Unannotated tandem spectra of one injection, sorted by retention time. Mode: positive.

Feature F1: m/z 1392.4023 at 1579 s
mz, norm. int. %
667.5896, 22
1073.0315, 30
1170.6954, 37
1185.8740, 26
1333.8630, 26
1345.9155, 22
1358.2290, 21
1372.3140, 18
1374.7527, 100
1375.9696, 56

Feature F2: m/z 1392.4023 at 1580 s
mz, norm. int. %
980.8795, 24
1043.0101, 28
1184.6271, 27
1302.9612, 25
1315.9932, 24
1341.1431, 24
1353.8862, 33
1357.2889, 37
1360.1172, 24
1375.0234, 100

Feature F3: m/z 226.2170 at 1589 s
mz, norm. int. %
86.1126, 94
100.1142, 100
127.1444, 5
140.1643, 8
141.1349, 54
150.1526, 17
166.0637, 77
184.2154, 6
208.1305, 16
209.1482, 13

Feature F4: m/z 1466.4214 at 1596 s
mz, norm. int. %
881.9347, 37
1404.7129, 65
1407.3458, 44
1409.1093, 69
1422.5306, 100
1423.3647, 68
1430.4541, 88
1431.6761, 63
1449.2240, 60
1451.1085, 91

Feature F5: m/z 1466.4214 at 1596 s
mz, norm. int. %
978.7334, 32
1210.7266, 53
1320.6389, 45
1349.6442, 45
1404.9755, 44
1406.4523, 100
1407.3708, 31
1447.3135, 46
1448.8380, 56
1450.2268, 50

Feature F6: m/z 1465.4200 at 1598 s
mz, norm. int. %
665.3372, 29
866.4750, 30
1401.3284, 32
1405.0339, 33
1406.1823, 43
1407.6132, 67
1429.0281, 27
1445.9738, 30
1447.5608, 100
1448.2175, 33

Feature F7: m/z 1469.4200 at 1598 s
mz, norm. int. %
1030.5593, 61
1086.9584, 51
1328.2292, 100
1384.3878, 32
1385.1422, 44
1410.2422, 35
1412.8590, 71
1421.3177, 51
1449.0670, 30
1451.3569, 66

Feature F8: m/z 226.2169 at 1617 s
mz, norm. int. %
100.0996, 100
123.1312, 19
141.0965, 62
154.0983, 7
155.1812, 7
166.0879, 90
167.1678, 52
168.2005, 38
184.1774, 12
208.1371, 21

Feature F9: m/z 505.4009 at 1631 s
mz, norm. int. %
252.9877, 21
269.1798, 9
393.3534, 7
431.3756, 9
445.2697, 29
447.3103, 27
487.4366, 55
488.3315, 100
496.8881, 71
497.5219, 28

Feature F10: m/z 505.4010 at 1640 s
mz, norm. int. %
253.0394, 27
267.0058, 10
411.3778, 7
421.1657, 12
445.1188, 12
446.0729, 16
447.2013, 20
487.3883, 50
488.2355, 32
497.0042, 100

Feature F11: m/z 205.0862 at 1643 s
mz, norm. int. %
159.1178, 26
205.0874, 100

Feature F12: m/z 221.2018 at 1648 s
mz, norm. int. %
151.1460, 9
161.0835, 21
162.0546, 30
163.1513, 19
165.1172, 17
175.2107, 17
179.1407, 12
193.0924, 31
203.1090, 100
204.1376, 41

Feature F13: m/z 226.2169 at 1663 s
mz, norm. int. %
100.1035, 58
123.1560, 12
141.1537, 38
150.1312, 10
166.1368, 54
167.1612, 34
168.1962, 21
208.1970, 12
209.2622, 7
226.2137, 100

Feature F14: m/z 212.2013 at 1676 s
mz, norm. int. %
86.1206, 100
100.1114, 46
123.1492, 17
126.1036, 8
127.1019, 9
152.1622, 28
153.1903, 16
154.1493, 13
194.2170, 13
212.2043, 57

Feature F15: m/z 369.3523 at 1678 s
mz, norm. int. %
135.1343, 51
161.1953, 65
189.1745, 46
203.2045, 47
233.2582, 59
243.2439, 92
257.2323, 49
259.2826, 47
287.3211, 59
369.3504, 100

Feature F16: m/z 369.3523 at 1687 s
mz, norm. int. %
135.0818, 53
147.1120, 42
161.1415, 60
189.1458, 42
233.2317, 63
243.1884, 86
257.1956, 47
259.2299, 48
287.2578, 56
369.3492, 100

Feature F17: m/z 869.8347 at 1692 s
mz, norm. int. %
95.0856, 6
97.1010, 4
264.2696, 8
582.5518, 100
583.5553, 8
584.5681, 39

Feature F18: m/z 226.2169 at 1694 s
mz, norm. int. %
86.1024, 86
100.1273, 100
123.1519, 16
141.1290, 53
150.1553, 9
166.1386, 65
167.1398, 57
168.1724, 33
208.2325, 21
209.2291, 13

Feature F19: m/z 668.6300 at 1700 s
mz, norm. int. %
283.3303, 4
311.3386, 7
369.3689, 45
370.3849, 100
371.3681, 58
650.9319, 7
651.6494, 11
659.8328, 7

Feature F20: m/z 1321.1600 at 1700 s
mz, norm. int. %
987.8959, 18
1193.6382, 20
1236.1486, 20
1247.4786, 18
1261.0815, 21
1278.5372, 20
1284.8528, 34
1302.6409, 100
1303.4121, 99
1304.1938, 52

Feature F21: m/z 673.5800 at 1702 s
mz, norm. int. %
303.3114, 100
304.2585, 69
305.2313, 5

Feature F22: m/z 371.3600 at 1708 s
mz, norm. int. %
204.1673, 53
234.2210, 55
244.2613, 100
245.2140, 82
258.2343, 65
259.2430, 55
260.2703, 61
261.2244, 52
288.3360, 52
289.3017, 57

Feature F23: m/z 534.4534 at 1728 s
mz, norm. int. %
385.1334, 14
448.9778, 9
449.7806, 9
475.1933, 12
476.0748, 8
477.2216, 15
499.3337, 9
516.4302, 23
517.2739, 38
534.4482, 100

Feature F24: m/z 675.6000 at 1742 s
mz, norm. int. %
305.3086, 100
306.2299, 71
307.1956, 9
370.3879, 5
675.5949, 45

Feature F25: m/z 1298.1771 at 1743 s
mz, norm. int. %
673.5255, 9
1063.0049, 11
1199.4590, 7
1224.1671, 11
1237.8912, 19
1239.6199, 16
1249.2101, 20
1279.0316, 100
1280.2343, 21
1282.0656, 11

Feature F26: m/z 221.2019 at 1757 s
mz, norm. int. %
161.0838, 37
162.0508, 27
163.1913, 33
164.1667, 16
165.2028, 22
175.1394, 31
179.1380, 19
193.1721, 13
203.2238, 100
204.1070, 61

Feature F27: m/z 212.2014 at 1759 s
mz, norm. int. %
100.1198, 100
123.1329, 19
126.1272, 14
141.1239, 80
152.1069, 52
153.1237, 45
155.1661, 11
194.0906, 28
195.1567, 22
212.2047, 97

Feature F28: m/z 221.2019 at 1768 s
mz, norm. int. %
125.1415, 15
161.1186, 32
162.0563, 34
163.1714, 12
164.1932, 14
175.1813, 22
177.0839, 18
193.1933, 27
203.1399, 100
204.1329, 51

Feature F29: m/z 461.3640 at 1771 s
mz, norm. int. %
85.0969, 39
99.0858, 36
141.1524, 75
155.1048, 59
289.1234, 100
303.1261, 95
307.1578, 37
321.1949, 33
403.1977, 17
443.2737, 12

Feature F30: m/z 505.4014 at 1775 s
mz, norm. int. %
387.2406, 7
421.1213, 8
423.1212, 8
445.1807, 22
446.1775, 15
447.2298, 33
464.2903, 8
487.3582, 24
488.4369, 25
497.0883, 100

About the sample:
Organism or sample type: Homo sapiens
MS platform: LTQ Velos ETD
Sample: method: LC-MS/MS lipidomics, positive mode; material: cerebrospinal fluid; clinical group: reference population, no known metabolic disease
Data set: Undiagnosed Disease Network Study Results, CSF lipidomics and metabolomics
